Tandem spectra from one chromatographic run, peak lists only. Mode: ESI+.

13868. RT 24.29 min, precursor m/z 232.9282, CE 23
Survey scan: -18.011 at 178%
(72.9824,70) (102.9702,71) (106.0686,65) (123.1483,71) (130.1111,58) (228.9381,67) (232.9263,100)

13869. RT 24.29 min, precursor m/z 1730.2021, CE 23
(157.1348,100) (256.2107,76) (426.7495,69)

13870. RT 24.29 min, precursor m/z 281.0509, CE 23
(57.9614,64) (105.0855,78) (281.0511,100)

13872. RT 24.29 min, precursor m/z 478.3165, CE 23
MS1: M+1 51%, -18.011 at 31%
(97.1014,84) (97.1341,80) (194.9782,83) (218.1393,83) (427.6891,100) (442.7019,78)

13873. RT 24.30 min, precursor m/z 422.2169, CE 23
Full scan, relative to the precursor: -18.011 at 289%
(58.8441,42) (64.3716,49) (65.3721,48) (69.7707,45) (70.0529,52) (82.1374,47) (91.1780,50) (102.2825,46) (105.1517,48) (202.0655,100)

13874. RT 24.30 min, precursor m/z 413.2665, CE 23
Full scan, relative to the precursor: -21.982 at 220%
(101.9835,29) (132.9538,31) (134.0449,35) (330.2209,30) (374.8903,34) (413.2656,100)

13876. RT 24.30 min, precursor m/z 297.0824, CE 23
(83.0171,92) (174.9384,100) (237.8990,95)

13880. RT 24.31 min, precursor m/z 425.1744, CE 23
(51.0238,32) (56.9756,36) (83.9754,34) (120.1418,36) (132.8557,39) (163.0753,35) (181.9712,42) (315.0429,34) (342.9119,44) (425.1736,100)

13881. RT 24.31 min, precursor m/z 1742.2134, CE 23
(156.6328,92) (192.1823,94) (236.7161,84) (357.5886,89) (359.8781,100) (413.4805,98) (482.1028,96)

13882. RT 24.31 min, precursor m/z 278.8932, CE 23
(51.9116,100) (69.9562,93) (95.0653,91)

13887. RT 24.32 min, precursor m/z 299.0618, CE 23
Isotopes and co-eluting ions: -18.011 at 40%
(53.0450,90) (57.0698,100) (225.1267,100)

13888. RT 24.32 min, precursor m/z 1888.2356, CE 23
(217.9891,62) (281.4883,63) (281.7287,65) (314.3100,62) (327.1118,60) (551.4786,63) (569.6257,69) (728.6987,71) (734.5975,69) (1492.0428,100)
(1616.9628,77) (1685.7883,75)

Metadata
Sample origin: Homo sapiens
Instrument: Thermo Orbitrap Exploris 240
Preparation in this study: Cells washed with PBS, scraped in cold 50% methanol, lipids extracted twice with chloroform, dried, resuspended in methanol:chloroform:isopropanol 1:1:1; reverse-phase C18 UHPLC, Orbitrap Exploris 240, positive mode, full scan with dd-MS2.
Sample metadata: treatment: HCMV infection (TB40/E-GFP); time: 48 hours post infection; material: cultured fibroblast cells; strain: HFF-hTERT fibroblasts
Project: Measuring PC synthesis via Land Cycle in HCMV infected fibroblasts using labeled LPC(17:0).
